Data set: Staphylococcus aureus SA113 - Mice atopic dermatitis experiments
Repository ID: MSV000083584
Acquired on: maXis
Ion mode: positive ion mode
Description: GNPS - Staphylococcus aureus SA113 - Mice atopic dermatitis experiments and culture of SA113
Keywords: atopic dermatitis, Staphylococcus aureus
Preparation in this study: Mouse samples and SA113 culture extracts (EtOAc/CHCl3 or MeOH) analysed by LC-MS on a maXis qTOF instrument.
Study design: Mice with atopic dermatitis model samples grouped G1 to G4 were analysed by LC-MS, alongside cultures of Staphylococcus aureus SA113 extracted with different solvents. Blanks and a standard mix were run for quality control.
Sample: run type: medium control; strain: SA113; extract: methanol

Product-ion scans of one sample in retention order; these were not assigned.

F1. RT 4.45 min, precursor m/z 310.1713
[310.174,100.00], [275.077,12.13], [265.119,9.18], [265.098,8.69], [264.166,30.66], [247.129,10.16], [209.124,10.49], [192.079,12.95], [175.123,9.84], [127.002,11.80]

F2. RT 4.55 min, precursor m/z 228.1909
[211.168,98.42], [209.157,17.57], [193.154,100.00], [176.152,20.45], [175.150,77.63], [163.945,15.98], [151.085,21.09], [129.098,18.85], [109.092,18.85], [95.082,18.21]

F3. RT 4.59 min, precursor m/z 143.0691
[143.069,100.00], [97.995,13.66]

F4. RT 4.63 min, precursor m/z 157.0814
[157.084,100.00], [97.063,8.33]

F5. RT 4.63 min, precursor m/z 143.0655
[143.069,100.00], [125.096,9.86], [125.060,17.37]

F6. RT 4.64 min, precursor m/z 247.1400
[228.180,32.43], [207.098,19.79], [201.138,100.00], [162.998,28.57], [159.090,21.98], [135.099,29.69]

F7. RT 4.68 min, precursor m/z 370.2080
[301.126,48.80], [274.138,39.97], [273.136,96.09], [229.155,100.00], [229.119,16.27], [211.134,14.16], [206.054,18.80], [183.149,32.25], [178.060,15.71], [160.051,19.78]

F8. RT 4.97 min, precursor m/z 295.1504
[277.145,55.18], [237.215,23.66], [215.057,19.71], [205.088,33.33], [203.148,19.36], [203.073,46.24], [175.077,27.95], [150.031,34.77], [149.026,100.00], [119.085,27.25]

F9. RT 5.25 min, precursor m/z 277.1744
[277.175,100.00], [275.158,3.70], [217.142,5.35], [203.144,2.84], [183.100,2.64], [165.042,3.50], [149.020,1.59], [113.095,4.63]

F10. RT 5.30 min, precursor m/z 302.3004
[286.172,56.14], [284.290,100.00], [243.194,66.35], [241.270,50.00], [227.132,60.24], [205.045,47.96], [170.117,55.12], [167.076,57.15], [137.133,47.96], [134.060,50.00]

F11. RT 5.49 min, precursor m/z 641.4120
[624.398,5.29], [367.293,7.29], [276.137,15.04], [275.134,100.00], [258.110,13.78], [257.124,22.06], [256.263,15.41], [241.083,9.45], [240.098,8.50], [101.071,4.92]

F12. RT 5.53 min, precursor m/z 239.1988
[239.202,100.00], [237.189,2.03], [223.204,3.66], [221.017,2.65], [197.151,1.90], [181.081,1.99], [178.099,2.29], [170.132,2.03], [167.104,1.86], [93.067,2.03]

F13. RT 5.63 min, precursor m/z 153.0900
[153.090,100.00], [136.113,8.28], [133.967,11.58], [112.044,14.66], [111.056,15.37], [111.044,7.80]

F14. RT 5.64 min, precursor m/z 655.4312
[495.349,7.95], [367.286,8.01], [337.101,8.35], [290.153,16.13], [289.151,100.00], [272.127,31.30], [271.139,28.83], [256.267,18.05], [255.097,7.95], [161.089,11.05]

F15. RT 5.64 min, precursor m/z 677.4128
[677.416,100.00], [660.399,3.50], [489.328,5.43], [418.241,3.62], [373.256,4.84], [364.177,3.50], [321.203,3.67], [312.129,5.13], [311.129,4.84], [116.074,3.56]

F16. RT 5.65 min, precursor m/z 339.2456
[339.251,100.00], [337.235,7.21], [337.107,15.36], [317.167,4.16], [279.128,4.21], [265.205,3.29], [251.157,3.41], [237.108,5.54], [209.083,3.52], [123.085,5.26]

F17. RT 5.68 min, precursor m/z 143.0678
[143.071,100.00], [125.084,3.23], [110.024,15.09], [101.950,9.91]

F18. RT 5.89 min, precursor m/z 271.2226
[271.223,100.00], [253.218,10.88], [253.186,12.98], [229.196,11.93], [207.203,10.88], [204.958,10.25], [189.114,13.39], [125.131,12.98], [124.118,12.55], [107.090,11.30]

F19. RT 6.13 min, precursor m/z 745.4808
[745.487,24.80], [380.201,28.96], [379.197,100.00], [367.293,10.99], [362.173,20.32], [361.185,28.03], [345.141,22.45], [256.262,14.01], [251.137,26.22], [234.116,13.05]

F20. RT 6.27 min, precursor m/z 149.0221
[149.024,100.00], [98.951,11.99]

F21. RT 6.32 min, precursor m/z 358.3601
[356.249,31.66], [341.361,50.00], [314.350,40.56], [301.143,100.00], [265.251,27.77], [235.087,24.44], [209.062,33.88], [195.075,23.88], [153.083,28.33], [124.084,29.45]

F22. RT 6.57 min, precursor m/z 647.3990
[468.297,45.52], [467.344,100.00], [365.277,50.00], [337.168,57.11], [305.104,46.41], [276.164,48.19], [224.108,66.93], [203.057,90.15], [199.101,53.56], [141.126,46.41]

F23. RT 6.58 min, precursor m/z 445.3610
[445.365,100.00], [443.335,87.89], [429.361,9.55], [428.349,10.08], [427.356,59.42], [367.341,12.37], [275.271,9.68], [229.201,10.22], [151.150,9.55], [93.069,15.19]

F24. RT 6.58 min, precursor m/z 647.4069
[647.414,100.00], [645.000,2.85], [627.442,2.16], [485.353,2.49], [436.774,2.32], [399.392,2.41], [388.241,2.69], [351.127,2.37], [311.120,1.96], [190.031,2.00]

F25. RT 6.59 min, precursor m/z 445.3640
[445.365,97.61], [443.331,100.00], [427.350,34.99], [409.350,18.27], [381.344,11.42], [333.272,11.30], [287.203,12.87], [205.166,14.31], [145.100,12.02], [113.063,13.10]

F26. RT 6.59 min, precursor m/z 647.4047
[647.412,100.00], [645.515,2.45], [467.339,2.31], [350.278,4.13], [343.174,2.40], [321.260,2.74], [249.181,2.50], [139.092,2.60], [139.073,2.26], [136.119,2.31]

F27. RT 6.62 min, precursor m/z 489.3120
[489.313,80.96], [487.359,100.00], [472.326,3.71], [471.305,7.42], [451.301,3.08], [441.290,3.34], [359.162,3.14], [315.822,3.61], [177.120,4.03], [147.105,3.71]

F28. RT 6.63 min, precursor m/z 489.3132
[489.319,72.36], [487.358,100.00], [487.286,4.94], [471.314,6.87], [305.258,2.98], [305.236,2.76], [245.238,2.89], [221.123,2.63], [211.096,2.67], [165.097,3.72]

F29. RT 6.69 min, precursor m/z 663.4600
[663.465,100.00], [661.294,1.37], [627.135,1.11], [465.364,1.13], [449.235,1.33], [411.323,1.62], [408.944,1.00], [341.167,1.11], [303.970,1.06], [251.171,1.62]

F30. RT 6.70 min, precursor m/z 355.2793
[355.280,100.00], [353.243,2.24], [353.194,3.90], [331.300,19.59], [331.259,2.51], [271.167,2.24], [251.287,2.69], [214.775,2.82], [177.158,3.09], [164.089,1.57]

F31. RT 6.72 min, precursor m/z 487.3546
[487.359,100.00], [485.310,1.69], [472.355,2.08], [471.351,6.62], [453.299,4.64], [443.353,6.31], [251.168,2.78], [233.157,1.95], [223.173,2.57], [205.158,1.80]

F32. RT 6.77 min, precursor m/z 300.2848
[300.289,100.00], [283.267,20.53], [282.277,8.94], [265.119,8.94], [239.175,14.01], [235.245,12.08], [209.068,8.94], [175.148,20.29], [165.075,10.87], [127.079,16.66]

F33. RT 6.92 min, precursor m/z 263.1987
[263.201,100.00], [245.080,10.31], [235.171,8.25], [219.051,9.90], [205.120,10.72], [179.112,9.69], [175.105,9.07], [173.140,9.07], [151.067,15.05]

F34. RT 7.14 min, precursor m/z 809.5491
[806.600,62.62], [676.591,56.56], [530.272,59.59], [481.293,100.00], [458.326,71.72], [444.339,53.53], [364.150,62.62], [353.260,69.73], [315.176,60.64], [271.056,66.70]

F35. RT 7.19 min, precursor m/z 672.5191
[672.518,100.00], [655.498,15.83], [384.132,7.18], [311.205,7.43], [309.192,7.43], [271.252,8.40], [191.040,7.79], [177.113,13.89], [133.082,17.91], [131.068,7.79]

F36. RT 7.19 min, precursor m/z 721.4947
[721.505,100.00], [718.558,2.13], [717.575,1.89], [451.487,1.93], [371.220,3.95], [269.248,2.76], [267.120,2.09], [238.184,2.82], [178.114,2.19], [147.074,1.76]

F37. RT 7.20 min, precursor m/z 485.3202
[485.324,100.00], [415.252,3.98], [401.231,10.42], [397.237,4.04], [313.139,7.38], [250.158,5.74], [249.186,6.54], [249.147,12.16], [221.155,4.53], [179.071,10.65]

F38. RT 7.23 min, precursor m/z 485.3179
[442.271,16.90], [401.223,38.28], [398.231,14.80], [249.184,18.09], [249.149,100.00], [247.131,20.18], [237.185,16.90], [180.075,18.54], [179.071,38.42], [165.095,31.84]

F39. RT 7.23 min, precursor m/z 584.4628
[568.445,40.76], [567.448,100.00], [440.345,36.96], [386.281,33.12], [349.065,32.49], [256.265,36.96], [249.160,33.12], [239.149,38.23], [225.928,33.12], [133.087,47.13]

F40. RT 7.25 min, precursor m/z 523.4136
[329.275,29.30], [327.207,68.02], [305.152,26.93], [285.287,58.25], [283.175,43.09], [269.249,36.35], [239.143,25.93], [177.115,100.00], [133.089,83.50], [87.049,29.30]

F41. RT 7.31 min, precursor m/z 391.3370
[391.338,100.00], [285.274,32.91], [195.125,46.26], [181.087,23.13], [177.162,24.11], [177.111,34.52], [172.993,23.13], [133.085,33.23], [107.069,24.76], [89.065,46.26]

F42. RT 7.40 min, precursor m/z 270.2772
[270.279,100.00], [254.252,4.19], [159.064,6.10], [125.088,6.61]

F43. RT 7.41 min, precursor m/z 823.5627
[821.636,50.72], [820.628,100.00], [819.622,91.26], [804.450,47.10], [493.276,47.10], [493.229,45.63], [313.125,47.83], [294.134,44.90], [169.086,44.90], [118.093,50.72]

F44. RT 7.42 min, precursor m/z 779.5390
[779.546,100.00], [777.471,0.91], [582.310,1.26], [575.313,0.93], [478.218,1.06], [475.289,0.95], [411.260,1.05], [408.178,0.91], [391.302,1.05], [243.894,0.90]

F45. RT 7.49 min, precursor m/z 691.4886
[691.494,100.00], [689.443,0.94], [516.247,1.14], [475.326,0.95], [463.305,0.88], [437.197,0.92], [354.270,0.97], [315.236,0.95], [221.114,0.88], [133.087,0.94]

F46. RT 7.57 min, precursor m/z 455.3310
[455.332,100.00], [453.342,13.07], [441.399,6.32], [439.323,4.90], [437.313,6.32], [394.284,6.65], [321.162,6.54], [281.186,7.30], [253.107,7.73], [181.162,5.23]

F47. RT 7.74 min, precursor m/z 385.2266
[383.311,100.00], [383.282,52.28], [383.188,28.90], [383.154,45.40], [338.339,46.81], [235.209,27.98], [153.043,25.23], [97.102,25.23], [97.066,27.53], [95.085,30.29]

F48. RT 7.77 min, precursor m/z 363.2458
[287.075,16.78], [277.217,15.73], [266.143,13.28], [265.141,29.03], [231.097,19.58], [193.090,14.33], [167.038,30.76], [149.026,100.00], [121.011,20.98], [99.114,18.53]

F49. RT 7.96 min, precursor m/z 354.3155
[354.317,100.00], [349.312,5.96], [333.318,5.90], [332.306,41.50], [331.302,94.68], [314.289,5.52], [313.292,20.72], [131.089,8.29], [111.063,6.09], [101.043,7.22]

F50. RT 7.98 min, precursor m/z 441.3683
[441.373,100.00], [425.363,4.87], [407.367,3.33], [406.356,3.41], [287.246,3.29], [243.209,4.01], [217.195,3.24], [203.192,5.64], [195.102,5.25], [109.102,4.18]

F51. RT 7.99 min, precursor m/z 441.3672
[441.371,100.00], [425.363,3.07], [287.236,5.47], [273.218,3.00], [229.199,2.68], [207.172,6.14], [203.177,3.53], [189.161,3.88], [177.155,2.96], [161.132,3.46]

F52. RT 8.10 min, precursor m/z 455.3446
[455.349,100.00], [453.327,4.20], [453.209,5.21], [283.086,3.24], [265.149,2.88], [251.201,4.00], [248.181,3.85], [231.171,3.14], [210.172,4.05], [140.106,3.85]

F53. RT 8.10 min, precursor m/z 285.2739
[285.276,100.00], [233.210,6.13], [224.206,7.12], [213.081,11.41], [191.164,6.01], [187.177,7.24], [167.147,16.44], [149.126,6.50], [141.168,6.38], [80.949,6.01]

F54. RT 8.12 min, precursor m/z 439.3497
[437.192,88.73], [353.140,39.74], [311.062,48.33], [279.210,39.74], [273.184,42.37], [269.227,50.33], [233.185,100.00], [199.994,54.95], [175.147,59.57], [159.113,39.74]

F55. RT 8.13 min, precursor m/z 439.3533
[439.357,100.00], [437.185,3.85], [302.210,3.43], [287.247,3.16], [265.134,2.39], [251.126,2.66], [238.102,2.31], [189.163,3.51], [181.090,3.20], [176.150,2.66]

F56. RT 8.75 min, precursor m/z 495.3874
[457.340,98.73], [457.280,5.03], [435.362,14.76], [345.216,21.26], [323.236,30.10], [233.092,17.04], [211.111,14.81], [120.965,10.13], [113.133,11.48], [98.985,100.00]

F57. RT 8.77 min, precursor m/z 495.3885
[458.347,6.42], [457.339,90.62], [435.356,11.35], [345.217,20.57], [323.232,19.24], [233.091,16.91], [211.108,8.62], [120.967,11.02], [113.132,13.51], [98.984,100.00]
